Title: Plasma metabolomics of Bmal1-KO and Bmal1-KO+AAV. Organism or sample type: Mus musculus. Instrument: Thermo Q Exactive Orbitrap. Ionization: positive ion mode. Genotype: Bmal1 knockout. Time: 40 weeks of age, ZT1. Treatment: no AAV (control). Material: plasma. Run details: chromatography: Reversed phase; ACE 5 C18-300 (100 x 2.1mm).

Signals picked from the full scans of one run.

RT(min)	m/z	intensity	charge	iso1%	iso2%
13.15	279.646	1.1e6	1	8	-
13.15	544.338	1.3e7	1	31	6
13.16	568.338	7.7e6	1	34	7
13.17	526.291	9.2e6	1	30	6
13.17	478.292	1.7e7	1	26	5
13.17	502.291	1.3e7	1	28	5
13.18	250.118	1.1e6	1	14	2
13.23	482.323	1.5e6	1	24	4
13.23	104.107	1.8e6	1	6	-
13.25	590.320	2.1e6	1	34	6
13.25	303.646	9.0e5	2	31	-
13.27	568.338	4.0e7	1	34	7
13.27	566.320	1.4e6	1	34	-
13.28	544.338	6.0e7	1	31	6
13.30	520.338	2.0e8	1	29	5
13.30	542.320	4.4e6	1	30	-
13.30	279.646	2.5e6	1	5	-
13.36	302.304	1.5e6	1	21	-
13.36	183.080	1.4e6	1	14	-
13.39	102.034	2.1e6	-	-	-
13.39	199.169	1.1e6	1	13	-
13.39	94.045	9.0e5	-	-	-
13.41	104.107	2.0e6	-	-	-
13.44	118.086	2.8e6	-	-	-
13.50	570.354	1.3e6	1	34	7
13.51	546.354	1.1e6	1	32	6
13.55	195.101	2.2e7	1	12	1
13.55	167.070	2.8e6	1	9	-
13.57	496.338	3.0e7	1	27	5
13.57	518.320	3.8e6	1	25	-
13.58	454.291	4.8e6	1	24	4
13.64	546.354	7.5e6	1	31	6
13.64	568.336	1.4e6	1	31	-
13.74	496.338	2.1e8	1	27	5
13.74	991.670	1.4e7	1	55	17
13.74	518.320	5.4e6	1	28	-
13.74	570.353	9.6e5	1	36	8
13.74	199.169	1.2e6	1	14	-
13.76	83.061	4.7e6	1	5	-
13.77	522.353	6.2e6	1	29	6
13.78	480.308	2.3e6	-	-	-
13.86	104.107	2.0e6	1	6	-
13.93	522.354	5.9e7	1	29	5
13.95	544.335	3.9e6	1	30	-
13.98	204.138	9.4e5	1	15	-
14.01	104.107	2.0e6	1	6	-
14.01	118.086	3.0e6	-	-	-
14.02	482.359	9.9e5	1	26	4
14.06	221.153	5.0e6	1	15	1
14.06	165.091	1.9e6	1	10	-
14.06	243.135	1.8e6	1	15	2
14.06	238.179	1.6e6	1	15	-
14.08	140.068	9.1e5	-	-	-
14.20	548.370	2.6e6	1	30	6
14.30	510.354	3.0e6	1	27	5
14.33	294.205	1.0e6	1	19	3
14.34	235.169	1.7e6	1	16	1
14.35	424.362	9.3e5	1	24	4
14.64	482.323	3.2e6	1	27	5
14.69	524.370	9.2e6	1	29	6
14.69	546.351	1.6e6	-	-	-
14.81	782.568	2.3e6	1	49	-
14.83	313.142	1.8e6	1	21	3
14.83	104.107	1.6e6	1	5	-
14.84	279.158	4.3e6	1	18	2
14.84	149.023	3.2e6	1	9	-
14.84	205.085	2.1e6	1	14	1
14.85	482.404	1.4e6	-	-	-
14.87	310.161	1.8e6	-	-	-
14.89	524.370	9.2e7	1	29	5
14.90	438.378	1.8e6	1	27	5
14.90	547.354	1.1e6	-	-	-
14.93	546.351	3.7e6	-	-	-
14.97	550.385	3.3e6	1	32	6
14.97	394.351	1.7e6	1	23	-
15.01	104.107	1.5e6	-	-	-
15.06	350.325	1.0e6	1	23	3
15.15	110.020	5.5e6	-	-	-
15.16	98.512	1.9e6	-	-	-
15.17	199.169	1.2e6	1	13	-
15.25	355.283	4.1e6	1	23	3
15.25	263.236	1.2e6	1	19	1
15.25	337.272	1.2e6	1	23	3
15.42	355.283	2.2e6	1	23	3
15.42	263.236	8.8e5	1	22	-
15.52	538.385	1.1e6	1	30	6
15.58	279.231	1.0e6	1	21	-
15.85	329.246	2.7e6	1	25	3
15.85	784.582	1.9e6	1	48	-
16.08	357.299	1.6e6	1	23	3
16.09	305.246	2.1e6	1	23	2
16.15	315.252	1.2e6	1	20	-
16.30	435.231	1.0e6	-	-	-
16.30	552.401	1.6e6	-	-	-
16.31	758.567	1.3e7	1	47	13
16.34	281.247	1.6e6	1	21	2
16.34	140.068	1.2e6	-	-	-
16.35	780.549	6.8e6	1	46	-
16.35	434.228	3.5e6	-	-	-
16.80	111.020	2.7e6	-	-	-
16.82	228.195	3.3e6	1	14	-
16.82	226.179	2.5e6	1	15	-
16.84	338.340	3.4e7	1	24	3
16.86	112.018	1.0e6	-	-	-
16.91	118.086	3.5e6	-	-	-
17.01	140.081	8.4e6	1	6	-
17.01	113.071	6.2e6	-	-	-
17.01	163.097	2.4e6	-	-	-
17.01	98.071	1.4e6	1	4	-
17.01	156.076	1.1e6	-	-	-
17.02	83.061	8.5e6	1	5	-
17.02	124.087	1.6e8	1	7	-
17.02	139.074	2.6e6	-	-	-
17.02	125.084	1.5e6	1	8	-
17.02	112.051	2.9e6	1	5	-
17.02	197.103	1.5e6	1	8	-
17.03	100.063	1.4e7	1	5	-
17.03	85.040	6.2e6	1	3	-
17.03	179.092	6.1e6	1	9	-
17.03	72.069	2.3e6	1	4	-
17.03	99.055	7.2e6	-	-	-
17.03	81.045	4.5e6	-	-	-
17.04	123.079	6.6e7	-	-	-
17.04	82.053	1.5e7	-	-	-
17.04	84.056	1.9e6	1	4	-
